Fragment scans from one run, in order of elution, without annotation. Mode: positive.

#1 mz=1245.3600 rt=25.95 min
strong (>30%): 1228.326 1227.255 1209.910 1197.120 1187.144 1185.871 1171.166 1160.062 1139.044 1130.712 1020.980 897.801 808.867
medium (5-30%): 1204.490 1160.827 1062.293 1047.565 823.729

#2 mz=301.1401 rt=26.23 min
strong (>30%): 284.116 283.236 245.208 241.293 227.140 219.032 212.154
medium (5-30%): 282.281 257.169 253.236 242.854 213.923 205.139 201.078 199.054 195.165 135.151 123.042

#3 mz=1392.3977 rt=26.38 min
strong (>30%): 1392.405 1376.006
medium (5-30%): 1352.778 1338.198 1334.222 1332.070 1304.614 1287.935 1246.772 1178.215 1113.169 1111.038 1044.775 894.171 871.844 800.470 782.949 720.679

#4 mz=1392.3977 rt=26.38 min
strong (>30%): 1375.085 1373.730 1370.236 1331.734 1328.833 1328.024 1317.068 1261.288 1249.855 1044.048 899.580
medium (5-30%): 1307.846 1260.081

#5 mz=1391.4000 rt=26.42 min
strong (>30%): 1373.171 1305.807 1091.973 1071.089
medium (5-30%): 1374.059 1372.251 1355.081 1325.909 1264.227 1242.370 1224.219 1135.929 1047.869 1027.900 973.144 899.796 798.967 761.821

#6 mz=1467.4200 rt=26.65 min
strong (>30%): 1409.133 1406.432 1239.177 1163.019 1145.857
medium (5-30%): 814.625

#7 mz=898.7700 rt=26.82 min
strong (>30%): 881.748 600.542
medium (5-30%): 880.778 601.536 599.541
weak (<5%): 863.781

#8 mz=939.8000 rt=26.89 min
strong (>30%): 921.904 880.806 879.711 671.562 661.622 660.652 659.537 609.615
medium (5-30%): 922.933 881.794 657.708 645.518 636.715 635.505 624.667 622.476 581.530 348.196

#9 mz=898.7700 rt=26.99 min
strong (>30%): 881.735
medium (5-30%): 880.763 863.704 603.496 602.508 601.486 600.482 599.478 598.471

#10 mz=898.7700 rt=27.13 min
strong (>30%): 881.809 577.532 576.557
medium (5-30%): 880.907 863.791 625.560 624.576 601.510 600.543 599.546 575.577
weak (<5%): 287.300

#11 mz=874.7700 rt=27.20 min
strong (>30%): 857.801 603.550 602.566 577.520 576.528 575.534 574.555
medium (5-30%): 856.997 839.789 601.542 600.570 573.525

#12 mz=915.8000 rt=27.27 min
strong (>30%): 897.940 673.726 647.517 645.526 635.621 633.521 623.675 611.659 587.731 586.632
medium (5-30%): 899.005 897.205 659.592 651.693 637.586 589.558 585.482 563.500

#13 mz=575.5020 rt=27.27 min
strong (>30%): 319.241 313.262 263.189 245.211 239.210
medium (5-30%): 501.472 339.281 301.262 265.217 237.203 175.132 163.138 161.087 149.104 147.080 137.133 135.074 123.094

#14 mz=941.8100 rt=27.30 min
strong (>30%): 941.802
medium (5-30%): 881.834 684.689 661.659 660.619 659.621 612.732 590.591 575.598
weak (<5%): 924.219 923.024 673.633 672.598 671.687 662.852 623.548 613.669 602.516

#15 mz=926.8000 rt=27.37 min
strong (>30%): 909.869
medium (5-30%): 908.915 891.861 671.569 629.631 628.609 627.602 626.601 625.592 603.608 602.620 601.597 599.577
weak (<5%): 645.561

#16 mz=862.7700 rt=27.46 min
strong (>30%): 845.703 603.495 602.522 565.484 564.506 563.498 562.508
medium (5-30%): 827.722 601.511 591.504 590.495 589.485 588.503 587.514 577.505 576.505 575.480 561.439

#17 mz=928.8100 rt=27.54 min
strong (>30%): 647.542 625.559
medium (5-30%): 911.829 673.542 649.571 623.518 603.513 599.541
weak (<5%): 597.514

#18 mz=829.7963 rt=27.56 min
strong (>30%): 570.546 523.472
medium (5-30%): 272.296 225.221 95.085
weak (<5%): 109.101

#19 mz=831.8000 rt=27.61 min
strong (>30%): 572.489 571.544 525.448 524.472
medium (5-30%): 814.758 570.579 523.463

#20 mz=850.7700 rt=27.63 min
strong (>30%): 833.850 605.600 579.573 578.575 577.587 576.604 551.539 550.561
medium (5-30%): 604.639 603.594 575.580 553.597 552.563 549.542

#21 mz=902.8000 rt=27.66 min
strong (>30%): 885.760 605.492 604.498 603.486 602.501
medium (5-30%): 884.831 867.742 601.511

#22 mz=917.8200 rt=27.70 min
strong (>30%): 899.914 899.017 647.533 613.667
medium (5-30%): 900.811 857.759 661.671 658.731 649.666 639.610 637.864 635.446 623.533 621.718 614.521 611.769 600.554 599.524

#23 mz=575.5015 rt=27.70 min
strong (>30%): 575.507 319.231 313.244 263.194 239.166
medium (5-30%): 501.482 483.434 339.254 335.247 301.218 265.210 245.188 237.194 175.140 163.091 149.074 135.062 121.122

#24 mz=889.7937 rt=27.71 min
strong (>30%): 872.808 871.837 607.566 604.473 592.674 590.489 589.736
medium (5-30%): 783.931 603.567 602.547 601.607 594.545 577.654 575.727 565.656 564.504 549.488 531.373

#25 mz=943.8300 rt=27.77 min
strong (>30%): 925.945 925.282 674.735 661.501 639.437 615.690 614.615 613.581 264.274
medium (5-30%): 926.892 663.576 662.692 648.488 647.644 644.802 640.788 625.628 604.529

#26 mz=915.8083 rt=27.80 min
strong (>30%): 898.898 898.247 618.543 616.682 601.612
medium (5-30%): 880.904 643.665 633.654 627.362 617.570 615.659 614.923 602.876 593.682 592.653 591.537 590.529 573.387

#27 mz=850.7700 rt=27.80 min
strong (>30%): 577.543 576.575 553.533 552.540 551.561
medium (5-30%): 833.797 579.554 578.551 575.546 550.519 549.565
weak (<5%): 815.879 605.577

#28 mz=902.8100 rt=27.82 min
strong (>30%): 885.808 605.543 604.569 603.560 602.563
medium (5-30%): 885.013 867.795 629.543 601.568 600.570
weak (<5%): 628.600 607.644 606.516 578.570

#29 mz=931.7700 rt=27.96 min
strong (>30%): 931.766 649.488
medium (5-30%): 676.496 675.492 650.496 647.470 627.535 625.497 599.491
weak (<5%): 651.584 648.469 628.577 626.487 603.487 600.479

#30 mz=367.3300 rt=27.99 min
strong (>30%): 311.291 297.333 285.298 283.256 271.208 257.211 255.212 241.208 227.185 213.165 201.156 199.143 173.127 161.094 159.089 145.072
medium (5-30%): 187.152 147.095

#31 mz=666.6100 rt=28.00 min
strong (>30%): 371.401 370.400 369.413
medium (5-30%): 649.705 648.907 610.523 368.419

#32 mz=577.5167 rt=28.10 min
strong (>30%): 577.510 265.210 239.197
medium (5-30%): 503.449 321.244 313.230 247.203 165.113 151.141 149.083 137.082 135.059 123.062
weak (<5%): 221.166

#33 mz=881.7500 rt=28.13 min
strong (>30%): 625.544 599.504
medium (5-30%): 626.599 603.535 600.518 577.491

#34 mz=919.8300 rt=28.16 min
strong (>30%): 902.060 637.733
medium (5-30%): 860.094 674.742 649.784 646.762 639.767 636.748 634.515 624.697 621.569 620.692 619.562 617.768 615.544 613.816 577.664 551.554

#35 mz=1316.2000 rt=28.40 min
strong (>30%): 1299.025 1298.324 559.519
medium (5-30%): 1272.292 1270.388 1256.971 1210.251 1183.989

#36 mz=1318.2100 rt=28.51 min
strong (>30%): 1301.174 1300.116
medium (5-30%): 1304.018 1299.174 1283.047 1282.011 1262.205 1258.179 1228.105 1204.367 1186.758 1138.108 1118.019 1117.264 1047.027 949.621 414.287 405.276

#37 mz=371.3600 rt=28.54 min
strong (>30%): 289.319 288.299 275.270 274.280 261.213 260.244 259.232 258.252 245.211 244.227 235.208 234.239 216.161 204.217 190.239 176.176 162.129 136.109

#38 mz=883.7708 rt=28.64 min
strong (>30%): 883.764 627.512 599.494
medium (5-30%): 601.500 600.537
weak (<5%): 628.540 605.559 602.490 579.546 577.517

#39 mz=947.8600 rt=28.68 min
strong (>30%): 668.816 667.664 666.706 665.605 648.634 623.588 579.619
medium (5-30%): 930.942 664.593 663.675 650.743 649.790 647.644 646.875 645.821 624.618 605.631 604.647

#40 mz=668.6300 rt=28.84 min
strong (>30%): 668.626 651.705 650.588 370.320 311.328 301.292 283.281
medium (5-30%): 632.647 610.236 608.516 600.877 581.533 544.759 471.955 371.410 369.361 275.112
weak (<5%): 349.335

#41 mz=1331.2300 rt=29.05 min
strong (>30%): 1289.005 1280.008 1271.958 1215.889 1088.363 981.778 680.816 674.591 673.858
medium (5-30%): 1301.258 1296.989 1246.415

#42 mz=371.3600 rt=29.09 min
strong (>30%): 289.238 288.223 274.258 260.195 259.175 258.169 245.185 244.185 243.195 234.160 230.150 216.160 204.137 190.149 176.106 162.118 161.112 148.087

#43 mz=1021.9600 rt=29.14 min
strong (>30%): 1021.952 739.725 738.704 653.571 652.615 371.242 370.286 369.315
medium (5-30%): 813.803 733.675 732.652 725.753 698.607 691.736 690.662 651.610 650.663 639.629

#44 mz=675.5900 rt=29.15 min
strong (>30%): 307.219 306.207 305.211
medium (5-30%): 370.448

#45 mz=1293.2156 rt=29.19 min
strong (>30%): 1275.252 1232.412 1041.960
medium (5-30%): 1237.440 1236.028 1231.609 1161.794 1160.348 1130.204 1121.268 1097.729 1096.036 1082.320 1077.047 1066.873 1063.937 1059.804 1040.043

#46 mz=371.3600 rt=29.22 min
strong (>30%): 289.228 274.276 261.205 260.199 259.185 258.163 245.223 244.153 243.130 234.172 216.140 204.145 190.108 176.091 162.078 161.049 149.119 147.011

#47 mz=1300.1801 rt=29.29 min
strong (>30%): 1284.245 1281.203 1265.720 1245.010 1240.104 1231.651 1219.045 1210.082 1189.066 1184.109 1164.139 1056.422 980.072 962.860 937.767 835.736 787.848 674.759

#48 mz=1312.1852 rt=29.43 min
strong (>30%): 1294.336 1281.384 1254.036 1253.202 1252.270 1243.799 1230.989 1229.563 1227.211 1223.376 1216.696 1203.682 1162.134 795.742
medium (5-30%): 1272.992 1215.792 1188.389 1058.995

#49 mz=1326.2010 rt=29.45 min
strong (>30%): 1309.478 1296.986 1270.169 1268.886 1267.645 1266.886 1259.523 1245.196 1242.234
medium (5-30%): 1283.671 1271.122 1266.107 1261.179 1021.190 983.067 944.121 932.600 435.275

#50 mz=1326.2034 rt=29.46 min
strong (>30%): 1308.829 1307.769 1296.306 1292.441 1290.259 1268.363 1266.295 1240.845 1228.089 687.813
medium (5-30%): 1314.220 1276.567 1244.335 1241.890 1220.936 1208.076 1162.547 787.756

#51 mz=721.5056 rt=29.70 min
strong (>30%): 660.931 639.234 636.461 597.477 397.374 353.279 352.269 351.194
medium (5-30%): 704.683 703.717 702.697 663.514 661.674 640.090 637.295 635.531 634.579 598.531

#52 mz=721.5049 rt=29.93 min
strong (>30%): 703.613 702.506 663.531 661.336 640.029 636.551 597.589 595.487 397.272 353.279 352.231 351.254
medium (5-30%): 704.625 653.320 639.207 623.378 598.644 558.013

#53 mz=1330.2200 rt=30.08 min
strong (>30%): 677.581 676.610 675.695
medium (5-30%): 1311.881 1311.173 1295.758 1284.526 1283.339 1270.098 1248.980 1244.718 1242.387 1047.951
weak (<5%): 1285.563 1261.964 1188.459

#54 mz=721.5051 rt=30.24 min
strong (>30%): 703.663 676.815 663.564 653.064 639.288 637.226 636.201 597.517 353.297 352.338 351.241
medium (5-30%): 704.489 702.878 662.842 661.561 660.537 654.077 623.702

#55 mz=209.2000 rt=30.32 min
strong (>30%): 191.103 167.005 149.006
medium (5-30%): 139.061

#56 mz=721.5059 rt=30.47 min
strong (>30%): 703.834 702.974 661.369 639.236 637.150 636.371 597.668 397.315
medium (5-30%): 704.777 653.062 640.072 635.127 598.630 595.217 572.077 353.284 352.323 351.270

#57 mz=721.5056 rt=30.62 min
strong (>30%): 721.499 597.557
medium (5-30%): 703.669 702.694 663.145 662.124 661.387 660.345 653.055 647.343 639.267 637.305 636.526 635.712 623.383 353.135 352.247 351.234

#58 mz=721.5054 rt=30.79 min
strong (>30%): 703.770 663.272 661.424 639.414 636.285 597.547
medium (5-30%): 704.595 702.685 689.383 664.014 637.174 634.999 624.986 571.277 397.182 353.260 352.196 351.275

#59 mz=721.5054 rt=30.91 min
strong (>30%): 703.552 702.755 663.533 639.074 636.228 597.433
medium (5-30%): 704.519 694.523 661.247 640.047 637.204 574.574 572.003 493.328 443.124 397.325 353.304 351.232

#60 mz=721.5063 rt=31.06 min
strong (>30%): 703.656 702.745 663.476 661.442 639.138 636.597 635.848 597.620 352.314
medium (5-30%): 662.196 654.163 653.096 640.079 637.506 634.766 623.522 571.215 351.241

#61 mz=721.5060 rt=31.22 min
strong (>30%): 704.634 703.767 702.908 663.698 661.425 639.205 637.234 636.230 597.567 397.364
medium (5-30%): 662.390 653.253 640.039 623.444 615.951 579.189 554.467 352.401

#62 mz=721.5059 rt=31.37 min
strong (>30%): 703.537 661.310 652.976 640.097 639.099 635.888 597.477 595.427
medium (5-30%): 704.589 702.669 677.690 663.995 662.597 636.869 617.301 397.367 352.293 351.336

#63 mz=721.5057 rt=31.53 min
strong (>30%): 703.652 663.385 639.221 597.458 397.356
medium (5-30%): 704.645 702.627 677.073 664.382 661.601 660.726 653.216 636.678 635.892 595.403 581.224 571.389 352.257

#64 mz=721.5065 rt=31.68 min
strong (>30%): 703.606 702.859 663.413 661.547 653.280 639.392 636.316 597.575 397.262 184.082
medium (5-30%): 678.746 660.724 638.545 617.172 605.725 575.583 469.281 311.161

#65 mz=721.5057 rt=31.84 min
strong (>30%): 703.761 702.663 663.651 662.070 639.265 636.262 597.554
medium (5-30%): 678.287 662.939 661.410 643.627 640.399 603.243 598.612 595.279 581.090 557.225 555.105

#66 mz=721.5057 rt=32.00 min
strong (>30%): 703.785 702.779 663.568 662.944 661.707 654.151 639.248 637.274 636.221 598.631 597.606 575.554 571.334 397.416
medium (5-30%): 685.728 660.798 581.379 343.181

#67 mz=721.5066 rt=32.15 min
strong (>30%): 703.743 702.694 663.494 662.269 661.357 640.143 639.136 637.051 636.102 597.532 595.466 558.042 557.069 397.421
medium (5-30%): 635.242 623.524 443.319 415.192

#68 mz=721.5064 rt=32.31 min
strong (>30%): 703.765 702.915 663.424 661.259 639.296 636.286 597.661 397.337
medium (5-30%): 704.647 662.079 654.128 653.278 640.033 637.089 635.218 634.492 632.820 617.266

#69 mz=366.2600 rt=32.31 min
strong (>30%): 349.346 348.213 331.336 307.264 128.954 127.105 121.100 97.062
medium (5-30%): 220.138 140.069 108.149

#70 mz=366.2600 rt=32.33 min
strong (>30%): 348.370 279.225 88.112
medium (5-30%): 366.264 331.327 310.226 309.102 308.380 307.342 306.140 303.041 283.996 282.350 278.324 263.262 240.223 227.139 203.076

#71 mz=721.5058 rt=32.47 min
strong (>30%): 703.145 663.629 662.726 661.525 640.106 639.122 637.161 636.393 635.675 633.723 623.724 597.383 595.426
medium (5-30%): 654.222 653.229 650.009 581.227 397.334

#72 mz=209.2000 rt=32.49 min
strong (>30%): 191.018 167.035 149.037
medium (5-30%): 182.215 139.104

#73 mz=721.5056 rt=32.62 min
strong (>30%): 703.466 702.796 663.508 662.709 661.402 640.106 639.082 636.353 597.653
medium (5-30%): 704.531 674.362 653.248 625.436 623.465 581.429 557.633 533.409 468.759

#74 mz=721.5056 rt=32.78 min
strong (>30%): 703.548 663.559 652.997 639.555 636.368 597.621
medium (5-30%): 702.535 677.550 662.520 661.339 653.985 645.564 625.089 595.382 579.329 558.047 464.954 397.385

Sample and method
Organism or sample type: Homo sapiens
Mass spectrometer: LTQ Velos ETD
Preparation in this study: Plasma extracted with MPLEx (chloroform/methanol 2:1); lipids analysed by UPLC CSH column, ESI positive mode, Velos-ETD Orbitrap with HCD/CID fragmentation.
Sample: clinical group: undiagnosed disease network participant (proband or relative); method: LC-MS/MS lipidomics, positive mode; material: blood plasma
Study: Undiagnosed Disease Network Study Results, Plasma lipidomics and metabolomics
